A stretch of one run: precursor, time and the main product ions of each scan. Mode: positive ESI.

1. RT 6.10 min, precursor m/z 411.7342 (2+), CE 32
136.076 100
248.132 70
137.079 65
411.737 62
247.128 55
84.081 39
201.124 28
86.096 26
110.071 22
280.103 22
202.127 20
129.102 19
84.045 16
132.102 13
462.294 13
279.098 12
402.722 10
195.088 8

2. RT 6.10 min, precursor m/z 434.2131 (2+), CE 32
434.212 100
110.071 13
187.108 12
369.691 11
86.096 8
215.102 8
201.123 7
72.081 6
845.431 6
70.065 4
84.044 4
84.081 4
129.102 4
403.229 3
376.701 3
287.139 3
175.120 3
370.197 3

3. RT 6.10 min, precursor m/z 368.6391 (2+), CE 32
110.071 100
324.154 74
368.635 62
156.078 49
86.096 46
254.583 40
201.124 37
84.081 25
211.070 24
311.129 24
241.116 23
351.131 23
159.091 19
88.040 19
316.612 17
231.574 13
324.619 13
144.080 12

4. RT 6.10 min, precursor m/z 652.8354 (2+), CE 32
652.838 100
110.072 86
185.165 39
460.283 34
129.102 29
793.049 23
793.387 21
101.071 21
562.297 16
756.375 15
147.076 13
213.159 13
799.048 12
793.729 11
756.701 10
231.098 10
102.055 10
798.723 10

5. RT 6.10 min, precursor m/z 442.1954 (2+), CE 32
110.071 100
377.675 47
347.658 39
290.147 37
84.045 36
86.097 31
201.125 30
368.671 29
311.156 24
72.081 24
84.082 23
129.102 18
348.155 17
136.076 17
320.160 17
369.173 16
433.691 16
70.066 15

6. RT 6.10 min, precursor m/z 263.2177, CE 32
116.071 100
120.081 92
70.065 10

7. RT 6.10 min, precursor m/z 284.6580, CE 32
188.068 100
138.053 20

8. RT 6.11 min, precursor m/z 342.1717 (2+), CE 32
201.124 100
156.077 83
86.097 42
110.071 37
454.242 17
269.161 12
88.039 11
141.102 11
183.114 11
202.127 9
186.087 8
156.102 7
158.093 7
229.117 7
455.234 6
340.202 6
157.080 6
437.219 5

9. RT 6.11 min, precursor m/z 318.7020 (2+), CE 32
130.065 100
85.028 90
318.702 86
176.071 49
110.071 48
84.081 48
260.092 31
300.690 23
309.696 20
284.171 19
291.687 19
60.081 15
301.192 11
266.161 11
129.102 10
299.197 9
156.076 9
310.195 9

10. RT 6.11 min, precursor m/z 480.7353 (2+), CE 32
187.108 100
215.103 36
72.081 34
532.272 29
746.368 23
647.299 20
142.086 10
127.087 8
239.150 6
373.687 6
169.097 6
188.111 6
747.371 5
533.273 5
403.229 4
648.303 4
433.202 4
416.181 4

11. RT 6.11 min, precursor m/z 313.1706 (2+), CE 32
275.125 100
299.061 86
295.160 76
304.166 45
295.661 34
110.071 29
313.173 22
91.054 19
281.057 17
304.667 15
202.109 14
315.197 14
149.024 10
276.129 10
258.099 9
283.031 8
297.185 7
333.208 7

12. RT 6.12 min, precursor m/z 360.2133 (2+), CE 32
360.208 100
118.086 55
215.140 42
197.129 35
351.203 32
110.072 28
369.200 25
86.096 24
72.081 21
185.103 18
243.134 15
225.124 12
342.199 12
232.142 12
351.705 11
315.195 6
303.141 6
102.055 5

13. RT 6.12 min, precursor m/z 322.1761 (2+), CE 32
110.071 100
304.166 94
156.077 87
275.126 81
313.170 68
313.685 53
304.671 29
315.196 24
175.120 16
297.185 16
295.157 14
70.065 13
424.258 13
147.073 13
251.100 13
218.869 12
293.139 12
312.178 11

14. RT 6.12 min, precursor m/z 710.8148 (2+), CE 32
670.836 100
671.336 65
110.071 35
671.837 21
147.077 18
129.102 15
130.050 13
161.092 8
284.159 7
185.165 7
936.482 6
189.089 6
468.751 6
101.071 6
217.102 6
136.076 5
156.078 5
216.099 5

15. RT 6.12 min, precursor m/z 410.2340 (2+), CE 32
136.076 100
247.129 79
401.230 72
84.081 50
201.124 35
401.728 31
129.102 29
279.096 26
110.072 18
86.097 17
392.222 13
442.269 12
132.102 10
130.086 9
147.114 9
460.277 9
195.085 7
84.044 6

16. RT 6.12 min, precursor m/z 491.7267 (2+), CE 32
491.726 100
187.108 12
86.096 9
72.081 9
427.204 9
532.270 8
84.044 7
110.071 6
434.216 5
215.104 5
129.101 4
70.065 4
136.076 4
960.459 4
403.228 3
84.081 3
239.149 3
483.215 3

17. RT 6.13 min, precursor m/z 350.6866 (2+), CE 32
110.072 100
350.684 78
341.686 44
72.081 35
213.098 30
315.197 29
332.682 27
275.124 27
336.931 26
70.065 26
120.082 26
258.099 20
218.869 20
247.132 18
281.166 17
175.585 16
297.189 15
69.071 15

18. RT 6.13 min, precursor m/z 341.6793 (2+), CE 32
201.123 100
156.077 73
110.072 29
86.096 26
454.238 17
229.118 12
156.050 11
186.089 10
88.040 9
158.093 9
183.113 9
141.103 9
118.086 8
156.102 7
94.729 6
63.518 6
198.843 6
61.392 5

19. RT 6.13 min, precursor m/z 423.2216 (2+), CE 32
187.107 100
72.081 73
70.065 48
631.342 39
110.071 38
215.103 30
201.124 29
352.159 28
293.638 25
403.230 23
532.271 23
229.121 21
489.211 20
207.124 20
120.081 19
145.098 18
586.264 15
287.132 15

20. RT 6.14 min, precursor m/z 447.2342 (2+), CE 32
447.234 100
84.081 28
129.102 28
460.280 16
110.071 11
134.045 11
195.087 6
442.274 6
389.721 6
438.230 6
545.296 5
438.723 5
88.039 5
614.322 4
315.194 3
632.324 3
461.284 3
527.288 3

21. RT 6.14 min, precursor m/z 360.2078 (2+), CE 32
360.208 100
118.086 39
215.140 36
351.203 29
369.199 27
197.129 25
110.072 23
86.096 16
185.103 16
72.081 15
342.199 13
232.140 12
243.134 11
351.707 10
225.123 9
315.194 7
235.120 5
342.700 5

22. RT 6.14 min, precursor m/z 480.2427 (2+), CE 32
187.108 100
72.081 53
215.103 36
403.230 30
471.239 30
532.272 28
746.370 21
84.081 21
647.301 21
518.260 15
239.149 12
617.325 12
298.137 11
142.084 11
110.072 11
127.087 10
473.580 10
274.188 10

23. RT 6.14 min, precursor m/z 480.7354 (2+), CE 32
187.108 100
72.081 51
215.103 39
532.276 33
746.372 28
647.300 26
403.231 25
471.239 19
518.256 12
298.138 11
471.737 10
617.315 10
142.087 10
239.152 9
84.081 8
274.188 8
84.045 8
127.087 7

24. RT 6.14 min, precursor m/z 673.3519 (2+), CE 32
651.356 100
673.344 68
129.102 57
651.855 49
110.072 26
131.081 13
147.077 13
242.111 12
186.124 12
130.051 11
234.109 11
185.166 10
101.071 9
636.352 9
490.263 6
419.226 6
784.381 6
642.357 5

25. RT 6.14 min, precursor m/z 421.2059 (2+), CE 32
201.123 100
86.096 36
110.072 25
613.295 23
229.119 22
225.098 19
500.210 16
183.113 9
413.177 8
354.140 7
267.106 7
338.184 7
141.103 7
156.101 6
202.128 6
467.231 5
88.039 5
258.110 4

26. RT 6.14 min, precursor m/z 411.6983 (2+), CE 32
145.097 100
84.081 63
231.113 51
120.081 51
110.072 51
70.065 39
100.076 38
235.118 33
129.102 31
128.071 31
274.134 26
195.088 25
207.123 20
462.291 18
84.044 17
186.092 14
166.061 14
403.188 14

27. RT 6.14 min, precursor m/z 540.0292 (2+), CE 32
86.096 100
185.165 81
129.102 40
84.044 39
642.995 36
643.329 29
102.055 26
101.071 26
84.081 25
213.160 25
642.664 19
140.070 19
231.098 19
203.103 16
133.061 15
185.092 12
643.661 12
259.092 11

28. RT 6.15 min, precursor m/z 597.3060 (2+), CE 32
86.096 100
84.044 44
130.050 42
147.077 40
110.072 35
136.076 32
129.102 22
84.081 21
201.124 19
101.071 18
187.144 16
197.129 10
215.139 9
686.300 8
563.757 8
223.108 8
132.102 6
202.123 6

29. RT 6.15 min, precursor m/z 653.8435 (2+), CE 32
653.843 100
110.071 54
462.297 27
129.103 16
563.303 11
319.137 8
563.809 8
101.071 6
549.310 6
156.077 6
136.076 6
645.332 6
185.165 5
644.838 5
547.316 5
572.307 5
463.299 4
644.330 4

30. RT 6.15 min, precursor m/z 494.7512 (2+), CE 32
110.071 100
201.125 88
86.097 86
129.102 78
120.080 66
84.081 63
70.065 60
84.045 60
136.076 32
72.081 27
102.055 24
604.810 21
130.051 21
760.393 20
101.071 20
229.121 20
88.039 19
133.062 17

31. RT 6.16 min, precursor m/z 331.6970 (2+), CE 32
322.692 100
331.695 53
313.682 44
175.119 41
323.196 39
110.072 39
312.178 27
129.103 25
70.065 25
323.702 25
156.078 24
314.188 23
313.180 18
156.594 17
275.126 15
159.077 14
72.081 13
302.774 12

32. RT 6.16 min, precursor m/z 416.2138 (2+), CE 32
187.108 100
72.081 37
403.230 36
215.103 25
617.326 22
518.257 15
142.086 12
274.188 11
127.087 9
169.097 7
239.150 6
287.135 6
188.111 6
618.325 5
404.233 5
309.165 3
70.065 3
88.040 3

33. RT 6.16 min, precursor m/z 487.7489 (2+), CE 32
86.096 100
643.278 32
110.071 31
756.365 26
84.044 21
129.102 21
120.081 19
72.081 18
74.060 18
84.081 15
106.050 14
161.092 14
468.750 13
147.077 11
70.066 10
130.051 10
196.011 9
219.134 9

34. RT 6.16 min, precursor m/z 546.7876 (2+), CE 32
546.788 100
110.071 15
462.296 12
133.061 12
86.096 11
84.044 11
232.141 10
129.102 9
101.071 7
84.081 7
480.763 6
489.273 5
88.039 5
285.119 5
721.417 5
538.283 4
537.771 4
535.031 4

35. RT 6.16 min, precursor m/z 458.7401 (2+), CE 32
186.124 100
72.081 45
703.362 45
214.118 29
227.140 21
169.097 17
141.102 16
604.295 15
88.039 14
475.252 14
229.118 13
127.087 12
704.361 11
201.123 11
70.065 10
115.087 9
255.134 8
112.112 6

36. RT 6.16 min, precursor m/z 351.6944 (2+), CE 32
110.071 100
342.691 70
351.694 54
333.684 44
70.065 27
343.190 24
213.098 17
334.187 15
129.103 13
336.935 13
324.679 12
328.693 12
84.081 10
296.169 9
275.127 9
138.066 9
72.081 8
305.166 7

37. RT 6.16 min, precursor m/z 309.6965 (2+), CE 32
86.097 100
309.699 59
266.161 36
291.686 36
197.129 35
300.692 34
72.081 34
110.072 29
292.195 21
262.895 21
218.868 17
282.684 17
70.066 15
249.137 14
129.104 13
302.796 13
518.250 12
516.107 11

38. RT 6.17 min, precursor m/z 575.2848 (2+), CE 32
110.072 100
129.102 46
120.081 43
84.045 39
84.081 33
86.097 26
136.075 24
575.283 23
570.278 17
101.071 14
209.139 13
570.791 12
185.166 11
111.076 10
102.055 10
570.528 10
571.288 10
571.039 9

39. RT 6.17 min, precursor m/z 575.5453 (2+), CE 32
110.071 100
129.103 57
120.081 52
84.045 51
86.096 44
84.081 40
136.076 25
101.072 20
571.042 20
185.167 17
102.056 15
570.782 15
570.523 13
571.278 12
147.078 11
156.077 9
130.051 9
567.884 9

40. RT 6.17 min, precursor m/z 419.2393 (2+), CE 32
419.238 100
128.071 88
110.072 40
410.233 34
145.098 34
82.065 32
462.294 29
227.138 22
84.045 18
100.076 16
392.717 16
547.310 15
657.363 14
410.732 13
86.097 11
444.288 11
401.719 11
112.112 11

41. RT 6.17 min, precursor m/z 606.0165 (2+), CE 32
129.102 100
203.102 60
86.096 59
84.081 54
231.097 41
110.072 38
84.045 35
793.438 31
591.325 24
102.055 24
215.140 20
140.071 19
793.927 17
596.313 16
101.071 16
243.135 15
360.138 15
130.050 15

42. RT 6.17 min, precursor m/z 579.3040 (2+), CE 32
579.304 100
110.071 76
86.096 58
213.098 33
129.102 27
84.044 23
84.081 21
187.144 21
197.130 17
201.122 13
101.071 13
136.077 13
147.077 12
668.007 12
120.081 11
668.325 10
701.351 10
130.050 10

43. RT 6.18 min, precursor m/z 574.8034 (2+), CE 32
110.071 100
84.044 34
136.076 32
129.102 24
209.139 24
569.768 24
120.081 21
84.081 18
570.016 18
182.081 14
237.134 12
164.119 12
460.283 10
86.097 10
165.055 9
101.071 9
570.786 9
705.028 9

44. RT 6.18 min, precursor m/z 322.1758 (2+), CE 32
110.072 100
275.124 83
304.166 82
156.077 82
313.172 72
304.669 29
315.197 28
313.672 25
293.139 16
333.204 13
297.183 12
70.065 12
202.108 10
276.128 10
147.073 10
218.868 10
295.161 9
203.108 8

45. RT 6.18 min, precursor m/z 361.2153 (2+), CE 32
361.216 100
352.211 25
110.071 16
185.103 14
352.711 9
232.142 9
369.201 8
343.205 7
70.065 5
323.701 3
84.081 3
343.709 3
215.115 2
277.143 2
112.087 2
159.118 2
313.682 2
332.706 2

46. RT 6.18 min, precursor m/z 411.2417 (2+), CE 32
411.242 100
84.081 47
129.102 24
462.296 15
110.071 12
130.086 9
444.285 8
147.113 7
84.045 5
547.313 4
195.084 4
402.235 4
384.718 3
463.299 3
529.307 3
375.715 3
657.361 3
426.275 3

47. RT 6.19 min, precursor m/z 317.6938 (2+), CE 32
110.071 100
317.694 97
308.688 51
84.081 50
299.684 36
284.172 29
315.195 22
129.103 22
156.077 20
266.161 18
147.113 18
309.191 17
297.186 15
130.086 13
424.256 11
300.183 11
290.677 10
333.204 8

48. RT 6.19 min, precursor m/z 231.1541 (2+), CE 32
222.149 100
200.155 57
110.071 49
217.033 46
120.080 41
84.081 37
183.913 29
144.109 26
156.076 23
84.960 23
213.144 23
186.092 23
166.105 23
151.086 21
247.145 18
84.044 18
170.914 18
200.656 17

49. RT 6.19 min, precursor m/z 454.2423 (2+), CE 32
454.243 100
129.102 32
84.081 27
460.279 19
110.072 18
106.050 12
86.096 11
445.236 9
442.265 8
195.086 6
410.729 5
315.197 5
545.291 5
445.737 4
240.133 4
674.342 4
120.081 4
84.045 4

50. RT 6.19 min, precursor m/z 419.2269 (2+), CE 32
227.139 100
110.072 80
128.071 37
583.323 25
112.113 24
86.096 23
129.103 18
209.129 17
284.172 16
156.077 15
410.222 13
145.098 13
84.044 13
100.075 12
82.066 12
462.298 12
84.081 10
114.054 10

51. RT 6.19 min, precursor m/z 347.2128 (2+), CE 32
347.214 100
84.081 60
110.071 27
319.103 25
301.088 14
204.135 13
129.102 12
302.785 10
341.192 10
338.205 10
462.297 9
426.274 9
444.280 8
136.060 8
299.199 8
169.035 8
329.198 7
53.564 6

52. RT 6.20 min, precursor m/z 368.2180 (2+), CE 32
368.219 100
110.071 29
74.060 25
120.066 18
84.081 18
359.214 16
345.122 13
129.102 12
460.279 10
102.055 9
442.267 9
315.195 8
317.695 8
359.711 7
252.091 6
350.208 6
266.161 6
248.155 6

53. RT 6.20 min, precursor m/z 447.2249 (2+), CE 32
129.102 100
84.081 86
110.072 74
438.231 34
438.729 30
70.066 29
460.293 29
84.045 26
86.097 20
249.101 20

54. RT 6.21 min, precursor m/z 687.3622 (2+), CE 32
687.364 100
129.102 17
805.422 5
604.823 4
120.081 4
166.086 3
240.134 3
277.117 2
479.212 2
222.124 2
613.829 2
678.357 2
678.855 2
867.513 2
895.517 2
605.321 2
782.429 2
214.127 2

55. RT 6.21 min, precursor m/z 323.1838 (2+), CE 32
110.071 100
314.179 86
156.077 62
305.174 60
323.184 52
275.125 41
296.168 37
282.171 33
314.681 29
305.677 20
296.668 15
202.110 12
282.671 11
293.135 10
317.213 9
159.116 9
426.273 9
247.129 9

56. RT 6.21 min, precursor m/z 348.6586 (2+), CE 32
231.113 100
120.081 92
235.119 50
110.071 36
84.044 24
438.211 20
70.065 19
351.143 18
219.608 17
186.092 16
166.062 16
341.156 10
420.194 10
232.116 10
207.124 9
195.089 9
211.096 8
259.109 7

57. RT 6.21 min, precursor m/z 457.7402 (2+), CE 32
120.081 100
166.086 55
129.102 55
604.823 39
84.081 26
110.071 22
70.065 22
227.139 18
457.742 17
384.213 17
84.044 15
102.055 13
86.097 13
452.575 12
540.303 11
403.551 10
590.825 9
240.133 8

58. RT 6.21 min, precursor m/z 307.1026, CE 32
307.103 100
216.048 34
158.019 7
160.034 5
149.068 4
77.969 2
116.993 1

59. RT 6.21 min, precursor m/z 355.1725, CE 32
355.173 100
129.102 2
120.081 2
110.072 1
84.081 1
70.065 1
84.045 1

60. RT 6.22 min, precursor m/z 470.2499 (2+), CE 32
470.250 100
110.071 81
460.281 49
147.076 32
130.050 30
84.044 18
638.355 15
461.268 14
101.071 11
452.227 10
585.330 10
288.146 9
284.135 7
793.430 7
656.375 7
383.214 7
461.747 6
129.102 6

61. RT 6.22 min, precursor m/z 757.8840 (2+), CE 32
129.102 100
110.071 86
120.081 35
705.361 30
166.098 25
631.828 22
216.096 22
187.107 21
268.139 19
964.494 17
186.124 16
836.450 16
949.542 15
240.136 14
691.366 14
705.870 13
748.876 12
482.760 12

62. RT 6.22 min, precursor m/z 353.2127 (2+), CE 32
353.217 100
110.071 48
84.081 35
344.204 21
129.103 18
90.055 15
315.193 13
442.271 12
424.258 11
120.081 10
355.206 10
335.200 9
297.186 9
218.151 8
266.163 7
249.135 7
201.125 6
299.680 6

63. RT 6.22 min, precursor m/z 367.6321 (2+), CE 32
367.634 100
345.121 92
110.072 45
252.090 41
303.604 40
336.119 34
196.574 33
359.116 30
359.213 29
74.060 26
84.080 24
280.598 23
266.088 20
120.066 20
345.626 19
136.076 17
442.268 16
336.207 14

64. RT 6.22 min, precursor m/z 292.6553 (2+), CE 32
201.123 100
156.077 93
110.072 38
86.096 35
243.110 28
356.195 26
225.100 19
277.919 13
232.079 12
275.135 11
274.091 10
229.119 10
261.889 10
156.103 9
246.122 9
195.566 9
262.991 9
100.926 8

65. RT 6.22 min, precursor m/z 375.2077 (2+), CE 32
307.106 100
375.212 94
84.081 60
120.081 41
260.075 40
324.104 33
70.065 31
110.071 29
84.045 29
129.103 25
274.072 23
216.053 16
302.582 15
344.104 15
261.044 15

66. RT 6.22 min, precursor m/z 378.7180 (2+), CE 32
156.077 100
110.072 93
378.721 54
369.710 52
70.065 52
299.070 52
86.096 49
286.091 48
216.086 47
208.030 46
84.080 42
74.208 36

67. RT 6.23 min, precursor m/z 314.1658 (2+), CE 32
86.096 100
213.098 70
300.063 65
110.071 62
296.168 26
282.055 22
312.168 20
275.126 18
305.172 15
237.134 11
282.676 11
130.066 9
175.088 9
514.247 9
91.054 9
298.046 8
282.171 8
496.229 8

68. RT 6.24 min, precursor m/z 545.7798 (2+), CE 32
545.781 100
232.141 13
133.061 10
460.281 10
110.071 10
84.044 8
479.756 6
86.096 5
88.039 5
537.271 5
101.071 5
175.119 5
488.265 4
719.415 4
244.092 4
536.772 4
129.102 4
442.271 3

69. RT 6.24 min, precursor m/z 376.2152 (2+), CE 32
376.216 100
84.081 60
110.071 26
367.211 11
129.103 9
444.288 9
462.291 9
364.833 9
426.276 8
130.087 7
147.113 6
340.196 6
370.834 6
358.209 5
399.202 5
326.492 4
587.320 4
253.089 4

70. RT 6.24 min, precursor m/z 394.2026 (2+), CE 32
394.203 100
110.071 77
156.077 27
460.285 13
385.193 9
371.201 7
195.086 6
385.697 6
70.065 6
84.081 6
219.099 6
271.000 5
129.102 5
111.056 5
300.130 5
84.044 5
353.185 4
282.119 3

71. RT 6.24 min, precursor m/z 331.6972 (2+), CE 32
331.697 100
312.176 59
322.693 54
175.119 42
110.071 42
313.683 28
323.190 26
156.593 21
315.196 21
70.066 15
313.180 12
72.081 10
297.187 9
156.078 9
314.188 8
185.096 8
112.087 7
294.163 7

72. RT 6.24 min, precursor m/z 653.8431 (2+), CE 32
653.846 100
110.071 57
462.295 30
129.102 23
563.311 11
645.332 9
549.312 8
463.300 8
563.806 7
101.071 7
130.050 6
572.306 6
644.820 6
120.081 6
136.077 5
201.125 5
319.145 5
147.077 5

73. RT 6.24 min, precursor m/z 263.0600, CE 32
116.071 100
120.081 92
70.065 10

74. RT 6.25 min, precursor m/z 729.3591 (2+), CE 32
729.358 100
110.072 65
129.102 43
930.431 27
120.081 25
101.071 15
724.342 12
683.831 11
216.101 11
930.880 11
699.311 10
620.973 9
197.128 9
620.629 9
136.076 9
724.858 9
138.054 8
688.851 8

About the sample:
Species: Homo sapiens
Acquired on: Thermo Q Exactive HF-X Orbitrap
Run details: birth outcome: Live birth; material: seminal plasma; clinical group: normal semen quality; chromatography: Reversed phase; Acquity UPLC HSS T3 C18 (100 x 2.1mm, 1.8um); seminal quality: NSQ
Study: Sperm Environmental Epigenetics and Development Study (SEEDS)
